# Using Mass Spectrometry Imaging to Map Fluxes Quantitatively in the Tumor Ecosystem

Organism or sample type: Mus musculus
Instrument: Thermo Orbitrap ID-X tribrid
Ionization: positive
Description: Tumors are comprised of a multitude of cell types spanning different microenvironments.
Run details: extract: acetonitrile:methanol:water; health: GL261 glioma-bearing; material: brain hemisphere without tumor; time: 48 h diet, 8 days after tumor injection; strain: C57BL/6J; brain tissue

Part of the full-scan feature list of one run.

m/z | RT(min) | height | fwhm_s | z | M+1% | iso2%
126.103 | 5.24 | 9.2e3 | 10 | - | - | -
134.081 | 5.24 | 8.8e3 | 10 | - | - | -
93.045 | 5.24 | 8.6e3 | 19 | - | - | -
158.154 | 5.24 | 8.4e3 | 19 | - | - | -
226.008 | 5.24 | 8.3e3 | 8 | - | - | -
163.054 | 5.24 | 7.9e3 | 8 | - | - | -
344.091 | 5.24 | 6.2e3 | 8 | - | - | -
125.071 | 5.24 | 5.8e3 | 13 | - | - | -
252.144 | 5.24 | 5.8e3 | 8 | - | - | -
278.993 | 5.24 | 4.9e3 | 10 | - | - | -
285.097 | 5.24 | 4.9e3 | 11 | - | - | -
252.939 | 5.24 | 2.9e3 | 23 | - | - | -
145.986 | 5.27 | 1.6e4 | 27 | - | - | -
174.033 | 5.27 | 1.4e4 | 13 | - | - | -
143.081 | 5.27 | 9.1e3 | 8 | - | - | -
84.081 | 5.27 | 8.5e3 | 9 | - | - | -
265.139 | 5.27 | 7.7e3 | 8 | - | - | -
130.050 | 5.27 | 6.6e3 | 11 | - | - | -
391.961 | 5.27 | 5.1e3 | 10 | - | - | -
105.074 | 5.27 | 5.1e3 | 10 | - | - | -
139.050 | 5.27 | 4.1e3 | 17 | - | - | -
418.157 | 5.27 | 4.0e3 | 17 | - | - | -
119.048 | 5.30 | 4.3e4 | 15 | - | - | -
104.069 | 5.30 | 2.7e4 | 26 | - | - | -
189.123 | 5.30 | 2.5e4 | 9 | 1 | 18 | -
95.060 | 5.30 | 1.9e4 | 26 | - | - | -
266.142 | 5.30 | 1.4e4 | 15 | - | - | -
148.060 | 5.30 | 1.4e4 | 19 | - | - | -
86.060 | 5.30 | 1.3e4 | 15 | - | - | -
264.135 | 5.30 | 7.5e3 | 13 | - | - | -
111.055 | 5.30 | 5.6e3 | 21 | - | - | -
147.044 | 5.34 | 5.7e4 | 8 | - | - | -
207.106 | 5.34 | 2.6e4 | 13 | - | - | -
191.130 | 5.34 | 1.9e4 | 11 | - | - | -
138.091 | 5.34 | 1.9e4 | 15 | - | - | -
103.075 | 5.34 | 9.2e3 | 26 | - | - | -
206.099 | 5.37 | 5.1e4 | 13 | - | - | -
162.122 | 5.37 | 2.1e4 | 13 | - | - | -
195.123 | 5.37 | 5.3e3 | 49 | - | - | -
90.021 | 5.37 | 5.0e3 | 28 | - | - | -
91.053 | 5.40 | 6.2e4 | 7 | - | - | -
247.165 | 5.40 | 4.6e4 | 11 | - | - | -
85.028 | 5.40 | 2.3e4 | 9 | - | - | -
123.043 | 5.40 | 2.0e4 | 17 | - | - | -
88.112 | 5.40 | 1.9e4 | 15 | - | - | -
95.048 | 5.40 | 1.8e4 | 13 | - | - | -
121.065 | 5.40 | 1.6e4 | 9 | - | - | -
172.116 | 5.40 | 1.4e4 | 43 | - | - | -
106.065 | 5.40 | 1.3e4 | 9 | - | - | -
130.086 | 5.40 | 1.1e4 | 17 | - | - | -
363.155 | 5.40 | 9.8e3 | 7 | - | - | -
80.023 | 5.40 | 9.4e3 | 13 | - | - | -
74.096 | 5.40 | 9.3e3 | 20 | - | - | -
162.732 | 5.40 | 9.1e3 | 11 | - | - | -
491.187 | 5.43 | 5.0e4 | 9 | 1 | 29 | -
173.478 | 5.43 | 4.5e4 | 17 | - | - | -
351.124 | 5.43 | 4.4e4 | 15 | - | - | -
182.077 | 5.43 | 3.8e4 | 17 | - | - | -
190.107 | 5.43 | 3.6e4 | 24 | - | - | -
268.104 | 5.43 | 3.5e4 | 49 | - | - | -
248.113 | 5.43 | 2.9e4 | 9 | - | - | -
102.091 | 5.43 | 2.1e4 | 17 | - | - | -
118.064 | 5.43 | 2.0e4 | 19 | - | - | -
137.046 | 5.43 | 1.8e4 | 9 | - | - | -
393.831 | 5.43 | 1.5e4 | 23 | - | - | -
103.038 | 5.43 | 1.3e4 | 9 | - | - | -
147.984 | 5.43 | 1.0e4 | 23 | - | - | -
109.065 | 5.43 | 7.4e3 | 18 | - | - | -
116.037 | 5.43 | 5.4e3 | 28 | - | - | -
212.092 | 5.46 | 7.0e4 | 6 | - | - | -
123.964 | 5.46 | 3.8e4 | 34 | - | - | -
87.044 | 5.46 | 2.9e4 | 7 | - | - | -
101.060 | 5.46 | 2.6e4 | 7 | - | - | -
137.060 | 5.46 | 1.3e4 | 13 | - | - | -
189.123 | 5.46 | 1.2e4 | 20 | - | - | -
250.119 | 5.46 | 1.2e4 | 9 | - | - | -
161.092 | 5.46 | 1.1e4 | 7 | - | - | -
165.105 | 5.46 | 9.2e3 | 9 | - | - | -
149.082 | 5.46 | 8.2e3 | 9 | - | - | -
162.076 | 5.46 | 6.3e3 | 15 | - | - | -
110.060 | 5.46 | 4.5e3 | 37 | - | - | -
295.113 | 5.49 | 3.5e4 | 15 | - | - | -
103.955 | 5.49 | 2.1e4 | 26 | - | - | -
166.052 | 5.49 | 2.1e4 | 5 | - | - | -
321.150 | 5.49 | 1.2e4 | 9 | - | - | -
285.129 | 5.49 | 1.2e4 | 11 | - | - | -
249.116 | 5.49 | 1.2e4 | 11 | - | - | -
144.102 | 5.49 | 1.1e4 | 11 | - | - | -
543.183 | 5.49 | 7.4e3 | 7 | - | - | -
277.102 | 5.52 | 6.7e4 | 13 | 1 | 12 | -
313.123 | 5.52 | 4.8e4 | 13 | - | - | -
145.986 | 5.52 | 2.5e4 | 15 | - | - | -
314.085 | 5.52 | 2.1e4 | 11 | - | - | -
138.091 | 5.52 | 1.9e4 | 13 | - | - | -
348.070 | 5.52 | 1.8e4 | 15 | - | - | -
90.091 | 5.52 | 1.5e4 | 9 | - | - | -
332.088 | 5.52 | 1.1e4 | 17 | - | - | -
86.096 | 5.52 | 9.3e3 | 43 | - | - | -
90.055 | 5.52 | 8.1e3 | 13 | - | - | -
151.096 | 5.52 | 6.6e3 | 24 | - | - | -
351.079 | 5.52 | 6.6e3 | 9 | - | - | -
324.845 | 5.52 | 5.8e3 | 7 | - | - | -
108.068 | 5.52 | 4.3e3 | 41 | - | - | -
235.913 | 5.55 | 7.6e4 | 16 | 1 | 5 | 22
335.105 | 5.55 | 6.0e4 | 13 | - | - | -
123.964 | 5.55 | 5.0e4 | 13 | - | - | -
118.086 | 5.55 | 3.5e4 | 7 | - | - | -
148.060 | 5.55 | 3.1e4 | 7 | - | - | -
116.143 | 5.55 | 2.7e4 | 28 | - | - | -
112.051 | 5.55 | 2.5e4 | 22 | - | - | -
130.159 | 5.55 | 2.0e4 | 34 | - | - | -
322.107 | 5.55 | 2.0e4 | 7 | - | - | -
368.082 | 5.55 | 1.6e4 | 7 | - | - | -
327.123 | 5.55 | 1.6e4 | 7 | 1 | 36 | -
343.132 | 5.55 | 1.5e4 | 9 | - | - | -
132.102 | 5.55 | 1.5e4 | 26 | - | - | -
106.052 | 5.55 | 1.2e4 | 22 | - | - | -
121.086 | 5.55 | 1.1e4 | 7 | - | - | -
192.050 | 5.55 | 1.1e4 | 9 | - | - | -
188.070 | 5.55 | 1.1e4 | 24 | - | - | -
326.120 | 5.55 | 9.9e3 | 9 | - | - | -
358.990 | 5.55 | 8.6e3 | 13 | - | - | -
292.097 | 5.55 | 8.4e3 | 7 | - | - | -
162.008 | 5.55 | 7.4e3 | 9 | - | - | -
115.087 | 5.55 | 7.0e3 | 7 | - | - | -
89.059 | 5.55 | 7.0e3 | 13 | - | - | -
130.086 | 5.55 | 5.6e3 | 7 | - | - | -
145.979 | 5.55 | 5.4e3 | 11 | - | - | -
75.010 | 5.55 | 5.3e3 | 11 | - | - | -
651.567 | 5.55 | 5.1e3 | 26 | - | - | -
120.081 | 5.55 | 4.0e3 | 17 | - | - | -
149.027 | 5.55 | 3.5e3 | 7 | - | - | -
127.073 | 5.58 | 5.2e4 | 37 | - | - | -
190.107 | 5.58 | 3.7e4 | 28 | - | - | -
340.980 | 5.58 | 3.1e4 | 11 | - | - | -
376.017 | 5.58 | 3.1e4 | 11 | - | - | -
176.092 | 5.58 | 2.8e4 | 9 | - | - | -
361.057 | 5.58 | 2.7e4 | 7 | - | - | -
383.039 | 5.58 | 2.5e4 | 7 | - | - | -
199.021 | 5.58 | 2.3e4 | 11 | - | - | -
375.054 | 5.58 | 2.0e4 | 11 | - | - | -
458.950 | 5.58 | 1.8e4 | 13 | - | - | -
276.999 | 5.58 | 1.7e4 | 7 | - | - | -
263.002 | 5.58 | 1.6e4 | 13 | - | - | -
453.994 | 5.58 | 1.5e4 | 11 | - | - | -
261.058 | 5.58 | 1.5e4 | 17 | - | - | -
167.048 | 5.58 | 1.4e4 | 7 | - | - | -
379.976 | 5.58 | 1.3e4 | 11 | - | - | -
373.038 | 5.58 | 1.1e4 | 7 | - | - | -
351.056 | 5.58 | 1.0e4 | 7 | - | - | -
298.040 | 5.58 | 9.8e3 | 9 | - | - | -
83.060 | 5.58 | 9.1e3 | 39 | - | - | -
354.976 | 5.58 | 8.6e3 | 9 | - | - | -
281.013 | 5.58 | 8.3e3 | 15 | - | - | -
360.061 | 5.58 | 7.9e3 | 7 | - | - | -
233.911 | 5.58 | 7.5e3 | 11 | - | - | -
461.017 | 5.58 | 7.4e3 | 9 | - | - | -
396.946 | 5.58 | 7.3e3 | 9 | - | - | -
84.044 | 5.58 | 7.3e3 | 7 | - | - | -
357.213 | 5.58 | 7.0e3 | 15 | - | - | -
536.927 | 5.58 | 6.6e3 | 7 | - | - | -
107.060 | 5.58 | 6.2e3 | 13 | - | - | -
395.106 | 5.58 | 5.3e3 | 7 | - | - | -
139.050 | 5.58 | 4.8e3 | 26 | - | - | -
310.098 | 5.58 | 4.7e3 | 24 | - | - | -
550.629 | 5.58 | 3.2e3 | 23 | - | - | -
380.972 | 5.61 | 5.4e4 | 13 | 1 | 9 | -
79.041 | 5.61 | 3.3e4 | 6 | - | - | -
81.044 | 5.61 | 3.1e4 | 7 | - | - | -
102.127 | 5.61 | 2.9e4 | 17 | - | - | -
175.107 | 5.61 | 1.5e4 | 7 | - | - | -
130.050 | 5.61 | 1.3e4 | 15 | - | - | -
105.954 | 5.61 | 1.2e4 | 28 | - | - | -
375.021 | 5.61 | 1.1e4 | 9 | - | - | -
219.995 | 5.61 | 1.0e4 | 13 | - | - | -
734.569 | 5.61 | 9.9e3 | 18 | 1 | 48 | -
302.995 | 5.61 | 9.8e3 | 11 | - | - | -
339.983 | 5.61 | 6.0e3 | 9 | - | - | -
95.013 | 5.61 | 5.7e3 | 7 | - | - | -
363.090 | 5.61 | 3.4e3 | 13 | - | - | -
234.077 | 5.64 | 5.8e4 | 26 | 1 | 10 | 6
118.086 | 5.64 | 5.4e4 | 7 | - | - | -
308.091 | 5.64 | 3.1e4 | 28 | - | - | -
121.965 | 5.64 | 2.7e4 | 18 | - | - | -
211.088 | 5.64 | 2.5e4 | 11 | - | - | -
112.051 | 5.64 | 2.0e4 | 23 | - | - | -
176.971 | 5.64 | 1.6e4 | 15 | - | - | -
217.155 | 5.64 | 1.6e4 | 13 | - | - | -
114.091 | 5.64 | 1.5e4 | 15 | - | - | -
158.154 | 5.64 | 1.5e4 | 13 | - | - | -
100.076 | 5.64 | 1.5e4 | 15 | - | - | -
248.152 | 5.64 | 1.2e4 | 9 | - | - | -
250.051 | 5.64 | 8.0e3 | 24 | - | - | -
93.045 | 5.64 | 7.3e3 | 11 | - | - | -
194.117 | 5.64 | 6.8e3 | 26 | - | - | -
291.069 | 5.64 | 6.4e3 | 19 | - | - | -
192.097 | 5.64 | 6.2e3 | 9 | - | - | -
393.040 | 5.64 | 5.7e3 | 11 | - | - | -
214.995 | 5.64 | 5.5e3 | 11 | - | - | -
314.111 | 5.64 | 5.5e3 | 21 | - | - | -
